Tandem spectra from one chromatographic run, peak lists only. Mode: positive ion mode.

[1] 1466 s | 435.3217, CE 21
"m/z","Intensity"
"60.034","100"
"117.101","97"
"130.106","96"
"332.138","95"
"199.070","95"
"110.850","87"

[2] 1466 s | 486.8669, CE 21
"m/z","Intensity"
"263.013","100"
"73.049","93"
"109.982","92"
"110.997","90"
"289.193","90"
"108.001","87"

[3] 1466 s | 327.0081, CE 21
"m/z","Intensity"
"98.984","100"
"71.009","69"
"183.182","67"
"211.999","63"
"157.825","58"

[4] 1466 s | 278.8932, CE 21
"m/z","Intensity"
"149.023","100"
"167.034","30"
"80.948","28"
"57.070","17"
"167.025","13"
"251.068","12"
"123.091","11"

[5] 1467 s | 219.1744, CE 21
"m/z","Intensity"
"219.174","100"
"49.038","6"
"159.117","6"
"69.966","5"
"151.854","5"
"150.028","5"
"62.011","5"

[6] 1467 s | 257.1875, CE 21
"m/z","Intensity"
"257.187","100"
"174.185","10"
"90.039","10"
"220.105","10"

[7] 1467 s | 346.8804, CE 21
"m/z","Intensity"
"203.085","100"
"80.948","36"
"346.881","15"
"77.033","14"
"197.031","14"
"186.002","14"

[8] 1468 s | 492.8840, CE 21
"m/z","Intensity"
"102.128","100"
"492.885","32"
"158.964","31"
"356.910","27"
"70.911","17"
"445.430","16"
"423.879","15"
"120.934","14"

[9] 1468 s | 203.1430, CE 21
"m/z","Intensity"
"203.143","100"
"119.838","14"
"56.996","14"
"47.975","13"
"93.111","13"
"134.955","12"

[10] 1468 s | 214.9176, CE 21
"m/z","Intensity"
"202.078","100"
"203.083","29"
"154.159","25"
"214.918","22"
"84.960","17"
"95.055","15"
"171.014","15"

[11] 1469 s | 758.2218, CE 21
"m/z","Intensity"
"758.221","100"
"299.062","27"
"355.071","15"
"359.028","15"
"503.108","15"
"429.088","14"
"281.051","13"
"202.078","13"
"415.037","10"
"149.045","8"
"341.018","6"
"239.095","6"
"225.043","5"
"221.084","5"
"203.083","3"
"285.010","2"
"143.900","2"
"625.001","2"
"184.073","2"
"515.310","2"
"243.143","2"

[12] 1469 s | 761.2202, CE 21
"m/z","Intensity"
"761.220","100"
"184.074","59"
"202.078","42"
"432.091","8"
"185.076","8"
"249.063","7"
"300.062","7"
"302.060","6"
"120.907","6"
"105.016","6"
"175.803","6"
"366.808","6"
"178.184","6"
"161.826","6"

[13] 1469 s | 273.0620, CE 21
"m/z","Intensity"
"202.077","100"
"233.839","18"
"270.090","18"
"254.760","16"

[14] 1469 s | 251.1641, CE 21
"m/z","Intensity"
"251.164","100"
"202.078","92"
"223.075","22"
"98.984","17"
"125.040","14"
"78.037","14"
"194.139","13"
"203.084","13"
"57.046","13"
"230.132","12"
"113.088","12"

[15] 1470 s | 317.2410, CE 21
"m/z","Intensity"
"202.078","100"
"102.128","60"
"114.156","26"
"220.161","23"
"224.283","20"
"242.776","19"
"53.894","18"

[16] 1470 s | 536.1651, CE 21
"m/z","Intensity"
"202.078","100"
"536.163","34"
"299.061","25"
"203.085","19"
"275.857","17"
"189.003","16"
"257.895","15"
"167.169","15"
"406.794","13"
"83.008","13"
"148.934","12"

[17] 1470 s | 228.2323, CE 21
"m/z","Intensity"
"228.232","100"
"202.078","23"
"72.988","5"

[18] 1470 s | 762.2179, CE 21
"m/z","Intensity"
"202.078","100"
"762.222","71"
"228.896","18"
"184.073","16"
"648.300","16"
"326.803","15"
"136.847","15"
"679.275","14"
"88.908","12"
"192.243","12"
"190.904","12"

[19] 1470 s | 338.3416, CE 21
"m/z","Intensity"
"338.341","100"
"202.078","67"
"63.936","13"
"203.083","12"

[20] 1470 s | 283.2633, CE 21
"m/z","Intensity"
"202.078","100"
"283.263","44"
"89.060","18"
"90.038","18"
"203.084","17"

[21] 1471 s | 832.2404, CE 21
"m/z","Intensity"
"832.240","100"
"355.070","44"
"299.062","16"
"239.095","14"
"429.089","10"
"359.028","9"
"285.010","8"
"149.045","7"
"221.085","7"
"415.038","6"
"281.052","6"
"490.254","5"
"214.052","5"
"121.991","4"
"390.985","4"
"503.107","4"
"229.055","4"
"331.288","4"
"223.125","4"
"446.075","4"

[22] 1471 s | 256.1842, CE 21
"m/z","Intensity"
"256.184","100"
"194.010","14"
"228.237","2"
"220.182","2"
"199.808","2"
"55.940","1"
"61.083","1"
"70.013","1"

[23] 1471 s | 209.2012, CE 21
"m/z","Intensity"
"209.201","100"
"75.983","2"
"194.159","2"
"129.134","2"

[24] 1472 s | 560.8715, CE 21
"m/z","Intensity"
"203.085","100"
"158.964","28"
"560.873","16"
"424.898","16"
"91.959","10"
"113.973","10"
"121.081","9"
"123.054","9"

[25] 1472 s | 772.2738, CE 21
"m/z","Intensity"
"203.085","100"
"772.274","29"
"208.057","16"
"238.989","13"
"132.002","12"
"239.096","12"
"435.133","12"
"287.719","11"
"144.002","10"
"254.943","10"

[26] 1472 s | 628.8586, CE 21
"m/z","Intensity"
"203.085","100"
"391.349","12"
"296.955","11"
"254.727","11"
"121.965","10"

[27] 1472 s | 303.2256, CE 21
"m/z","Intensity"
"205.170","100"
"162.171","93"
"231.765","88"
"289.884","83"
"85.060","80"

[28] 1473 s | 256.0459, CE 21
"m/z","Intensity"
"256.046","100"
"194.009","58"
"203.085","46"
"161.991","8"

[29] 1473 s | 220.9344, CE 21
"m/z","Intensity"
"90.977","100"
"220.935","21"
"161.096","19"
"144.126","16"

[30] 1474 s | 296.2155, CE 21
"m/z","Intensity"
"296.216","100"
"207.186","41"
"203.085","29"
"125.107","26"
"90.977","11"
"167.072","7"
"108.141","6"
"288.130","5"
"119.127","5"
"66.920","5"

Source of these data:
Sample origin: Homo sapiens; human cytomegalovirus
Acquired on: Thermo Orbitrap Exploris 240
Sample: treatment: HCMV infection with phosphonoacetic acid; strain: primary human foreskin fibroblasts (HFF); material: cultured primary fibroblast cells; dose: 100 ug/mL; time: 72 hours post infection; method: positive mode, reversed phase C18
Title: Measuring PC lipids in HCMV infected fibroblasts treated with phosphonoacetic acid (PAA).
